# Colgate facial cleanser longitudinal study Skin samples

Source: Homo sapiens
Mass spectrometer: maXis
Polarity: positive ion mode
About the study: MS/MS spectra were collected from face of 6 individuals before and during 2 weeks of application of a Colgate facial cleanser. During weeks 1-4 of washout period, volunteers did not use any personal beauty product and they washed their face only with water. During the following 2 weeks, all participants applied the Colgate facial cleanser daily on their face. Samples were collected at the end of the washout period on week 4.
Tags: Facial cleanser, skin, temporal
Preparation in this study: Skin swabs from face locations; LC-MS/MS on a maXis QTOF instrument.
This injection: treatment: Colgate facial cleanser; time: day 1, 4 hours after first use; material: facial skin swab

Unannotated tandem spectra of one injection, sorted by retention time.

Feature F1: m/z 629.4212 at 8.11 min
{"mz": [629.4220, 627.4352, 571.4401, 551.4573, 511.3968, 441.3742, 428.0535, 363.1587, 317.1685, 283.2568, 261.1558, 257.1508, 249.1406, 225.2337, 181.0862, 109.0992, 107.0815, 89.0503], "rel_int": [100, 5, 3, 6, 4, 3, 3, 8, 2, 3, 2, 3, 3, 3, 4, 3, 3, 4]}

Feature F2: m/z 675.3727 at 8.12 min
{"mz": [675.3729, 673.4593, 672.5135, 556.5358, 556.4168, 555.4203, 437.2984, 419.2185, 395.2405, 384.2794, 359.3557, 281.2389, 271.1331, 200.1662, 199.1417, 199.1054, 117.0934, 101.0590], "rel_int": [100, 15, 4, 3, 5, 7, 3, 2, 2, 3, 3, 2, 3, 3, 3, 3, 7, 3]}

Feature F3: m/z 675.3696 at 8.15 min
{"mz": [675.3726, 673.4729, 672.4644, 595.4828, 595.4249, 556.4305, 555.4258, 532.3796, 467.3654, 421.2540, 262.1927, 241.1077, 166.1304, 161.1159, 145.0545, 133.0843, 117.0900, 109.0282], "rel_int": [100, 8, 3, 3, 3, 3, 9, 3, 3, 5, 2, 3, 3, 3, 3, 3, 3, 4]}

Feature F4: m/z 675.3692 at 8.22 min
{"mz": [675.3753, 673.4775, 672.4814, 617.5139, 595.4831, 556.4307, 555.4229, 371.2243, 283.1139, 273.1873, 265.0776, 237.1069, 233.1704, 195.1009, 183.2150, 175.1313, 117.0882, 99.0851], "rel_int": [100, 11, 4, 3, 3, 3, 12, 3, 3, 2, 3, 2, 2, 3, 3, 7, 6, 2]}

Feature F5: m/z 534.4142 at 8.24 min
{"mz": [534.4155, 532.3820, 531.4706, 531.3632, 439.2386, 334.2617, 316.2069, 286.2020, 282.2779, 281.2972, 238.1703, 212.1621, 200.1620, 182.1109, 180.1800, 132.1051, 123.0804, 95.0840], "rel_int": [100, 8, 9, 20, 7, 13, 17, 26, 73, 23, 8, 30, 14, 8, 7, 12, 9, 10]}

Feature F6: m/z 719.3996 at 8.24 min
{"mz": [719.3954, 717.4851, 716.5117, 618.4429, 600.4495, 599.4506, 507.3776, 443.2655, 421.3216, 334.2086, 284.2395, 235.1550, 221.1404, 209.1544, 177.0465, 155.1433, 125.0594, 99.0409], "rel_int": [100, 12, 3, 3, 3, 5, 3, 4, 3, 3, 3, 3, 3, 3, 3, 3, 2, 3]}

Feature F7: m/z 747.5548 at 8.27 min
{"mz": [747.5614, 745.5436, 745.4936, 744.5046, 689.4061, 609.4502, 443.2825, 339.2492, 325.1938, 321.1231, 288.1375, 229.1027, 218.1662, 211.1364, 184.0749, 171.0929, 124.0887, 109.1005], "rel_int": [100, 9, 8, 2, 2, 3, 3, 2, 3, 2, 2, 3, 3, 2, 4, 3, 4, 3]}

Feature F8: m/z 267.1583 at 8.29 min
{"mz": [265.1325, 237.1017, 221.1189, 207.1301, 97.0969, 95.0869], "rel_int": [46, 47, 11, 49, 100, 51]}

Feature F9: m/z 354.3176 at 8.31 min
{"mz": [354.3162, 352.2235, 352.1827, 337.3490, 332.3068, 331.3004, 327.2857, 325.1953, 313.2892, 312.3272, 310.2880, 309.2871, 296.1212, 219.2102, 125.1249, 111.1241, 99.0589, 95.0173], "rel_int": [100, 31, 26, 21, 35, 88, 19, 26, 18, 24, 28, 19, 22, 23, 25, 21, 23, 34]}

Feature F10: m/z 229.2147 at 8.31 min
{"mz": [229.2122, 186.1846, 185.1530, 172.0708, 129.0918, 123.1097], "rel_int": [100, 15, 10, 17, 18, 14]}

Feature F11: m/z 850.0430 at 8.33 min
{"mz": [850.0509, 847.5633, 808.9984, 808.0007, 788.4813, 675.9706, 543.9557, 541.4131, 469.2346, 417.2562, 301.1601, 277.1795, 263.0867, 231.1549, 212.1235, 177.1652, 95.0527, 87.0406], "rel_int": [47, 23, 34, 100, 7, 7, 10, 7, 7, 7, 7, 9, 7, 8, 7, 7, 8, 7]}

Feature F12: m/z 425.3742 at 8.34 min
{"mz": [425.3716, 423.3520, 409.3643, 407.3600, 329.2816, 325.3347, 324.3207, 243.2098, 229.1891, 215.1465, 205.1971, 202.1721, 201.1726, 191.1801, 149.1335, 123.0414, 115.0752, 91.0530], "rel_int": [100, 23, 44, 47, 31, 24, 25, 55, 27, 33, 44, 25, 30, 26, 29, 24, 31, 24]}

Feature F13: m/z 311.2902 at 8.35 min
{"mz": [309.2287, 309.1611, 309.1253, 293.2744, 292.1969, 283.1294, 276.1990, 237.2256, 227.1932, 177.1587, 163.1531, 151.0723, 131.0831, 109.1012], "rel_int": [54, 45, 100, 37, 44, 28, 25, 41, 25, 54, 55, 35, 51, 69]}

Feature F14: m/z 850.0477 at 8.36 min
{"mz": [850.0397, 847.5381, 809.9957, 809.0165, 808.9752, 807.9976, 675.9816, 505.3230, 471.9687, 391.2559, 348.9725, 250.9038, 232.9185, 215.1698, 163.0341, 137.0978, 95.0503, 87.0401], "rel_int": [52, 8, 8, 18, 11, 100, 17, 8, 10, 9, 12, 10, 11, 9, 9, 9, 9, 7]}

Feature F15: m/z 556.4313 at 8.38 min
{"mz": [556.4336, 553.8823, 539.4743, 538.4742, 443.3033, 351.2625, 313.2720, 308.2161, 263.2364, 251.1262, 250.2536, 245.1475, 223.1416, 205.1194, 187.1523, 167.0767, 142.0807, 88.0735], "rel_int": [100, 18, 20, 27, 14, 15, 19, 39, 16, 13, 22, 14, 13, 15, 26, 14, 28, 16]}

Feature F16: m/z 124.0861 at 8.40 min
{"mz": [124.0855, 124.0324, 123.0909], "rel_int": [100, 1, 1]}

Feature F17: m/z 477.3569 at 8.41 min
{"mz": [477.3512, 475.4067, 475.1981, 459.3828, 458.3395, 393.3324, 391.3045, 329.1721, 278.1900, 269.2485, 237.8644, 217.1965, 209.0792, 205.1487, 195.1044, 163.1441, 127.0703, 109.0970], "rel_int": [100, 8, 5, 6, 5, 9, 9, 5, 6, 9, 6, 7, 5, 5, 8, 8, 7, 8]}

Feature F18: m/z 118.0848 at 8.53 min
{"mz": [118.0856, 117.9601], "rel_int": [100, 20]}

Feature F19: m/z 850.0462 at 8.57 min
{"mz": [850.0543, 847.5753, 847.5240, 810.0203, 809.0339, 808.9622, 807.9981, 675.9948, 564.9653, 543.9592, 462.1882, 331.1429, 319.9311, 313.2099, 265.1714, 253.2189, 251.1735, 191.1867], "rel_int": [32, 17, 10, 14, 20, 16, 100, 15, 16, 11, 11, 14, 21, 11, 10, 10, 14, 11]}

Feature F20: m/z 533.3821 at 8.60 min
{"mz": [533.3758, 531.4233, 531.3649, 296.2589, 283.2689, 283.1840, 278.1129, 275.1623, 269.2656, 253.2044, 230.1577, 179.1260, 177.1110, 149.1256, 123.1181, 107.0884, 97.1050, 81.0705], "rel_int": [100, 13, 12, 16, 12, 19, 10, 10, 12, 11, 13, 11, 11, 10, 10, 18, 11, 13]}

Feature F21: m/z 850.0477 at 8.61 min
{"mz": [850.0453, 847.6133, 847.5658, 809.0070, 807.9975, 677.0078, 675.9777, 656.0023, 563.9691, 543.9547, 533.3950, 409.9630, 357.2615, 323.2590, 299.9306, 297.9351, 248.9136, 216.9519], "rel_int": [39, 18, 13, 18, 100, 10, 12, 7, 18, 12, 9, 7, 6, 6, 13, 6, 7, 6]}

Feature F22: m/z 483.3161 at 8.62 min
{"mz": [481.3678, 481.2702, 464.4842, 405.3599, 402.9777, 368.2149, 333.1805, 309.2728, 299.3023, 283.2580, 281.2500, 253.1571, 231.1322, 209.1571, 199.0883, 177.1210, 165.0807, 151.0718], "rel_int": [100, 77, 46, 48, 39, 40, 53, 42, 46, 70, 68, 41, 42, 68, 51, 66, 48, 50]}

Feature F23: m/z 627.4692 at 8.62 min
{"mz": [625.4698, 611.4570, 610.5074, 610.4658, 609.4673, 421.3802, 371.2792, 367.1447, 340.3130, 339.2946, 325.2026, 299.1990, 273.1936, 272.1767, 263.1782, 211.1599, 183.1037, 121.1061], "rel_int": [71, 39, 41, 100, 69, 32, 31, 34, 35, 69, 40, 54, 43, 36, 32, 36, 33, 51]}

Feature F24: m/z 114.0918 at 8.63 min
{"mz": [114.0896, 113.0690], "rel_int": [100, 15]}

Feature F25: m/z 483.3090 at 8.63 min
{"mz": [483.3055, 481.4452, 481.3951, 481.2330, 480.5497, 423.1969, 367.1728, 343.2798, 298.2932, 294.1159, 265.1569, 207.1381, 189.1614, 158.0939, 123.0804, 119.0870, 111.0840, 93.0708], "rel_int": [100, 17, 25, 24, 17, 17, 17, 19, 17, 17, 25, 28, 17, 26, 17, 19, 18, 20]}

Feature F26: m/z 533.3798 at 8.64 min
{"mz": [531.4060, 531.3436, 530.4727, 514.4118, 335.2226, 297.2712, 283.2301, 280.2769, 276.1878, 275.1208, 262.2741, 254.2519, 253.1667, 251.2272, 251.1575, 178.1684, 96.0871, 95.0845], "rel_int": [93, 89, 64, 73, 68, 68, 72, 81, 100, 60, 81, 58, 82, 66, 64, 82, 77, 60]}

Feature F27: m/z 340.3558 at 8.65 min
{"mz": [340.3592, 338.3425, 338.1295, 338.1022, 314.8942, 281.2129, 270.3096, 236.1376, 210.2366, 197.1572, 185.1740, 178.1681, 175.1483, 175.0765, 164.1553, 163.0728, 97.0995, 88.0739], "rel_int": [100, 16, 3, 3, 3, 3, 3, 3, 4, 3, 3, 5, 3, 3, 4, 4, 4, 3]}

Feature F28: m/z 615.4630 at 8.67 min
{"mz": [613.4496, 598.5303, 598.4859, 597.4532, 573.3720, 455.3547, 411.3642, 327.2706, 301.2149, 300.2664, 299.1957, 280.2676, 273.1914, 255.2359, 253.2567, 231.1799, 151.0746, 125.0828], "rel_int": [82, 76, 57, 96, 48, 47, 100, 45, 59, 48, 53, 47, 83, 51, 57, 46, 49, 81]}

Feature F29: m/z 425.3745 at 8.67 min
{"mz": [425.3716, 423.3553, 379.3213, 367.2054, 324.3524, 273.2426, 244.2261, 239.2161, 230.1866, 226.2119, 212.1971, 202.1808, 191.1700, 184.1693, 170.1601, 151.0764, 121.0926, 113.0961], "rel_int": [100, 31, 19, 22, 19, 25, 74, 20, 22, 38, 72, 34, 28, 55, 29, 21, 51, 25]}

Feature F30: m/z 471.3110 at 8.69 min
{"mz": [471.3119, 469.4648, 469.3854, 469.3148, 468.3752, 435.3111, 413.3792, 322.3180, 305.2133, 263.2077, 255.2347, 207.8458, 207.1466, 199.0927, 197.1569, 179.1751], "rel_int": [100, 7, 4, 8, 9, 6, 9, 8, 7, 12, 24, 3, 7, 8, 6, 6]}
